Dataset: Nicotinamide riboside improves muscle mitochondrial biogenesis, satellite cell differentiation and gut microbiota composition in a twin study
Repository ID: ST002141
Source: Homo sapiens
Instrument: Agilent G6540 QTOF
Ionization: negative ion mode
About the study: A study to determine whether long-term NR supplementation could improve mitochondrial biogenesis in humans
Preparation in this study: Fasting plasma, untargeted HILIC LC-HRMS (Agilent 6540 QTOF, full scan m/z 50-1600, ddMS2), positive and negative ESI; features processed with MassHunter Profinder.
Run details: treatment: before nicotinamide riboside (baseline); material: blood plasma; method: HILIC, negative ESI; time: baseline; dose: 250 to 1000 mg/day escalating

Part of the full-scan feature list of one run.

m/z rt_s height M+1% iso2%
476.277 104 1.0e3 - -
414.990 104 1.0e3 - -
570.992 104 9.1e2 - -
366.998 104 8.9e2 - -
492.996 104 8.5e2 - -
584.996 104 1.2e3 - -
540.998 104 1.1e3 - -
679.001 104 1.1e3 - -
691.001 104 1.1e3 - -
394.996 104 1.0e3 - -
463.001 104 9.5e2 - -
478.996 104 9.1e2 - -
651.005 104 8.3e2 - -
536.999 105 1.0e3 - -
436.992 105 9.9e2 - -
761.007 105 9.2e2 - -
316.993 105 8.5e2 - -
476.995 106 1.2e3 - -
488.990 106 9.8e2 - -
334.989 106 9.4e2 - -
444.991 106 9.2e2 - -
538.991 106 9.2e2 - -
736.995 106 9.0e2 - -
551.001 106 1.2e3 - -
602.999 106 1.1e3 - -
474.995 106 1.1e3 - -
340.997 106 9.9e2 - -
526.997 106 9.6e2 - -
448.994 106 8.7e2 - -
600.999 107 1.1e3 - -
554.999 107 1.1e3 - -
497.003 107 1.2e3 - -
418.994 107 1.2e3 - -
628.997 107 9.8e2 - -
556.999 107 8.6e2 - -
623.005 107 8.4e2 - -
288.994 107 8.2e2 - -
549.002 108 1.1e3 - -
450.996 108 1.1e3 - -
372.996 108 1.1e3 - -
300.992 108 1.0e3 - -
330.994 108 9.5e2 - -
631.006 108 9.4e2 - -
815.004 108 9.1e2 - -
392.991 109 1.0e3 - -
332.997 109 1.1e3 - -
795.009 109 9.6e2 - -
520.996 109 9.3e2 - -
667.004 109 8.9e2 56 -
302.990 109 8.5e2 - -
242.988 109 8.3e2 - -
430.995 110 1.2e3 - -
352.994 110 1.1e3 - -
400.991 110 9.1e2 - -
626.995 110 8.6e2 - -
274.993 110 8.5e2 - -
836.998 110 1.1e3 - -
312.991 110 1.1e3 - -
197.067 110 1.1e3 - -
798.997 110 8.8e2 - -
813.007 110 8.5e2 - -
354.997 110 8.4e2 - -
606.994 110 8.4e2 - -
394.990 111 1.1e3 - -
422.997 111 1.1e3 - -
468.997 111 1.1e3 - -
499.000 111 1.0e3 - -
733.006 111 1.0e3 - -
588.993 111 9.1e2 - -
447.003 111 9.0e2 - -
522.998 112 1.2e3 - -
582.999 112 1.1e3 - -
374.994 112 9.4e2 - -
306.994 112 9.2e2 - -
360.994 112 9.1e2 - -
664.998 112 8.8e2 40 -
512.999 112 1.2e3 - -
434.998 112 1.1e3 - -
663.005 112 9.1e2 - -
703.005 112 8.8e2 - -
476.998 112 8.3e2 - -
597.000 113 1.2e3 - -
453.002 113 1.2e3 - -
454.997 113 1.1e3 - -
466.999 113 1.1e3 - -
462.998 113 1.1e3 - -
503.005 113 1.0e3 - -
378.997 113 9.6e2 - -
334.995 113 9.6e2 - -
709.007 113 8.8e2 - -
272.994 113 8.5e2 - -
544.991 113 8.5e2 - -
338.997 113 1.1e3 - -
580.999 113 1.0e3 - -
725.003 113 1.0e3 - -
342.985 113 9.4e2 - -
542.995 113 8.4e2 - -
406.992 114 1.3e3 - -
627.004 114 8.9e2 - -
891.011 114 8.6e2 - -
506.994 115 1.1e3 - -
402.998 115 1.0e3 - -
472.994 115 9.9e2 - -
576.994 115 9.0e2 - -
673.000 115 8.8e2 - -
428.992 115 8.3e2 - -
388.992 115 1.2e3 - -
320.998 115 1.0e3 - -
819.005 115 8.5e2 - -
487.003 115 8.4e2 - -
441.000 116 9.8e2 - -
677.002 116 8.8e2 - -
306.998 117 1.1e3 - -
719.003 117 1.1e3 - -
304.993 117 1.0e3 - -
579.004 117 9.6e2 - -
684.995 117 8.8e2 - -
867.007 117 8.6e2 - -
488.996 117 1.2e3 - -
422.998 117 1.1e3 - -
518.998 117 1.1e3 - -
302.991 117 9.9e2 - -
412.993 117 9.4e2 - -
470.997 117 9.3e2 - -
650.998 117 9.3e2 - -
735.000 117 8.4e2 - -
238.994 118 1.1e3 - -
516.997 118 1.0e3 - -
300.995 118 1.0e3 - -
370.997 118 9.9e2 - -
466.993 118 8.9e2 - -
256.985 118 8.7e2 - -
290.990 118 8.5e2 - -
613.001 118 1.2e3 - -
622.994 118 1.1e3 - -
524.997 118 1.0e3 - -
341.001 118 1.0e3 - -
280.983 118 1.0e3 - -
763.004 118 9.7e2 - -
436.995 118 9.4e2 - -
604.998 118 8.9e2 - -
580.992 118 8.8e2 - -
752.991 118 8.6e2 - -
744.999 118 8.5e2 - -
484.992 119 8.2e2 - -
500.996 120 1.1e3 - -
390.993 120 1.1e3 - -
590.998 120 8.9e2 - -
192.988 120 8.2e2 - -
594.999 120 1.1e3 - -
531.001 120 1.0e3 - -
424.993 120 1.0e3 - -
322.997 120 9.7e2 - -
415.000 120 9.7e2 - -
497.004 120 9.3e2 - -
712.997 120 8.7e2 - -
417.003 120 8.2e2 - -
344.986 121 1.2e3 - -
350.995 121 1.1e3 - -
686.993 121 1.0e3 - -
157.037 121 1.0e3 - -
643.001 121 1.0e3 - -
320.995 121 9.6e2 - -
412.989 121 9.1e2 - -
554.995 121 8.8e2 - -
623.003 121 8.7e2 - -
657.003 121 8.7e2 - -
558.997 121 8.6e2 - -
360.989 121 8.3e2 - -
452.997 122 1.3e3 - -
386.990 122 1.2e3 - -
244.986 122 1.2e3 - -
464.995 122 1.1e3 - -
338.994 122 1.1e3 - -
659.001 122 9.6e2 - -
505.004 122 9.3e2 - -
394.988 122 9.1e2 - -
496.995 122 8.3e2 - -
476.996 122 8.3e2 - -
240.991 122 8.3e2 - -
292.988 123 1.1e3 - -
654.999 123 1.0e3 - -
259.001 123 1.0e3 - -
362.990 123 9.5e2 - -
751.009 123 9.2e2 - -
570.997 123 1.1e3 - -
518.992 123 1.1e3 - -
553.001 123 9.5e2 - -
506.998 123 8.4e2 - -
793.005 123 8.4e2 - -
577.002 123 8.2e2 - -
634.998 124 1.1e3 - -
567.000 124 1.1e3 - -
586.998 124 1.0e3 - -
647.001 124 9.8e2 - -
679.005 124 9.7e2 - -
447.000 124 9.5e2 - -
632.997 124 9.3e2 - -
681.000 124 9.0e2 - -
796.999 124 8.8e2 - -
544.994 124 8.6e2 - -
412.999 124 9.4e2 - -
485.000 124 9.2e2 - -
658.994 124 8.4e2 - -
342.991 125 9.3e2 - -
690.995 125 8.6e2 - -
630.998 126 1.3e3 - -
564.996 126 1.2e3 - -
434.999 126 9.8e2 - -
598.998 126 9.7e2 - -
428.997 126 9.4e2 - -
468.990 126 9.3e2 - -
730.997 126 8.5e2 - -
640.999 126 1.2e3 - -
332.997 126 1.1e3 - -
356.997 126 1.0e3 - -
388.997 126 1.0e3 - -
594.997 126 9.5e2 - -
556.996 126 9.3e2 - -
759.000 127 1.0e3 - -
600.996 127 8.9e2 - -
340.996 128 1.1e3 - -
765.003 128 9.1e2 - -
403.001 128 9.1e2 - -
578.996 128 8.7e2 - -
511.003 128 8.3e2 - -
685.004 128 8.3e2 - -
492.998 128 1.1e3 - -
410.993 128 1.1e3 - -
498.993 128 1.0e3 - -
687.001 128 9.9e2 - -
584.998 128 9.5e2 - -
480.999 128 9.2e2 - -
580.997 129 1.2e3 - -
486.997 129 1.1e3 - -
256.989 129 1.0e3 - -
699.004 129 9.2e2 - -
749.002 129 8.6e2 - -
360.994 129 8.5e2 - -
607.002 129 8.4e2 - -
354.990 129 1.2e3 - -
312.992 129 1.1e3 - -
554.998 129 1.1e3 - -
598.995 129 9.7e2 - -
394.985 129 9.5e2 - -
322.994 129 9.2e2 - -
613.004 129 8.9e2 - -
314.991 130 1.2e3 - -
356.991 130 1.1e3 - -
568.999 130 1.1e3 - -
352.985 130 9.1e2 - -
654.995 130 8.9e2 - -
470.995 131 1.2e3 - -
695.001 131 1.0e3 - -
444.995 131 9.5e2 - -
619.000 131 9.5e2 - -
354.997 131 9.4e2 - -
398.992 131 8.5e2 - -
292.991 131 8.3e2 - -
474.995 131 1.1e3 - -
508.993 131 1.0e3 - -
446.994 131 1.0e3 - -
588.997 131 9.4e2 - -
697.001 131 9.0e2 - -
318.991 132 1.1e3 - -
396.993 132 1.0e3 - -
597.006 132 9.4e2 - -
551.003 132 9.2e2 - -
611.003 132 9.2e2 - -
576.992 132 8.4e2 - -
368.992 132 1.0e3 - -
629.007 132 9.2e2 - -
757.007 132 8.8e2 - -
693.002 132 8.6e2 - -
468.992 133 1.2e3 - -
548.999 134 1.0e3 - -
518.999 134 9.9e2 - -
488.992 134 9.7e2 - -
324.995 134 1.1e3 - -
705.001 134 9.1e2 - -
423.000 134 8.8e2 - -
691.003 134 8.5e2 - -
677.005 134 8.2e2 - -
418.995 135 1.1e3 - -
545.005 135 1.0e3 - -
426.989 135 1.0e3 - -
304.991 135 9.3e2 - -
847.012 135 8.2e2 - -
556.990 135 1.0e3 - -
322.994 135 9.6e2 - -
713.001 135 9.5e2 - -
476.992 135 9.1e2 - -
743.001 135 8.4e2 - -
791.006 136 8.4e2 - -
362.992 136 8.2e2 - -
432.996 137 1.1e3 - -
321.001 137 8.5e2 - -
248.960 137 1.2e3 - -
727.006 137 1.0e3 - -
430.996 137 9.8e2 - -
552.995 137 9.5e2 - -
513.000 138 1.1e3 - -
456.993 138 1.0e3 - -
606.993 138 1.0e3 - -
256.986 138 1.0e3 - -
550.994 138 9.6e2 - -
412.992 138 9.1e2 - -
330.996 138 8.5e2 - -
438.993 139 9.3e2 - -
585.001 139 8.8e2 - -
682.998 139 8.6e2 - -
701.002 139 8.4e2 - -
466.995 139 9.8e2 - -
857.008 139 8.7e2 - -
540.995 140 1.1e3 - -
746.999 140 9.3e2 - -
498.993 140 8.5e2 - -
528.996 140 1.2e3 - -
617.001 140 9.9e2 - -
406.999 140 9.4e2 - -
324.992 141 1.1e3 - -
499.002 141 1.0e3 - -
601.000 141 1.0e3 - -
388.994 141 1.0e3 - -
348.993 141 9.4e2 - -
492.992 141 9.3e2 - -
685.003 141 8.9e2 - -
424.988 141 8.9e2 - -
228.991 141 8.8e2 - -
619.008 141 8.3e2 - -
445.002 141 8.2e2 - -
734.997 142 1.1e3 - -
183.015 142 1.2e3 - -
556.997 142 1.0e3 - -
520.998 142 9.8e2 - -
394.984 142 9.7e2 - -
725.008 142 9.6e2 - -
312.990 142 9.5e2 - -
372.996 142 9.4e2 - -
580.994 142 9.1e2 - -
733.002 143 1.1e3 - -
434.994 143 1.0e3 - -
602.997 143 8.8e2 - -
569.007 143 1.2e3 - -
526.998 143 9.5e2 - -
855.007 143 8.3e2 - -
853.001 143 8.3e2 - -
344.987 144 1.3e3 - -
402.996 144 1.0e3 - -
717.011 144 8.4e2 - -
422.995 145 1.2e3 - -
562.998 145 1.1e3 - -
384.995 145 1.0e3 - -
721.003 145 1.1e3 - -
244.990 145 9.8e2 - -
677.000 145 9.7e2 - -
769.006 145 9.0e2 - -
354.989 145 8.6e2 - -
664.998 145 8.4e2 - -
292.986 145 8.2e2 - -
314.992 146 1.1e3 - -
849.002 146 8.4e2 - -
262.993 146 1.1e3 - -
338.994 146 9.8e2 - -
761.008 146 8.6e2 - -
648.994 146 8.5e2 - -
794.998 146 8.4e2 - -
494.989 147 1.0e3 - -
388.994 147 1.0e3 - -
344.993 147 1.0e3 - -
893.003 147 8.3e2 - -
522.997 148 1.2e3 - -
484.995 148 1.0e3 - -
568.994 148 1.0e3 - -
428.992 148 9.5e2 - -
767.002 148 9.2e2 - -
260.998 148 8.2e2 - -
408.991 148 1.3e3 - -
514.998 148 1.1e3 - -
258.998 148 1.0e3 - -
370.995 148 1.0e3 - -
622.998 148 1.0e3 - -
360.989 148 9.8e2 - -
668.998 148 9.4e2 - -
526.992 148 8.3e2 - -
399.002 148 8.3e2 - -
330.988 148 8.2e2 - -
318.986 149 1.2e3 - -
570.998 149 1.1e3 - -
454.997 149 1.1e3 - -
496.995 149 1.1e3 - -
448.996 149 1.0e3 - -
394.983 149 9.6e2 - -
671.001 149 8.8e2 - -
545.000 149 8.8e2 - -
717.002 149 8.6e2 - -
875.006 149 8.4e2 - -
368.995 149 8.4e2 - -
478.990 150 1.1e3 - -
511.000 150 1.1e3 - -
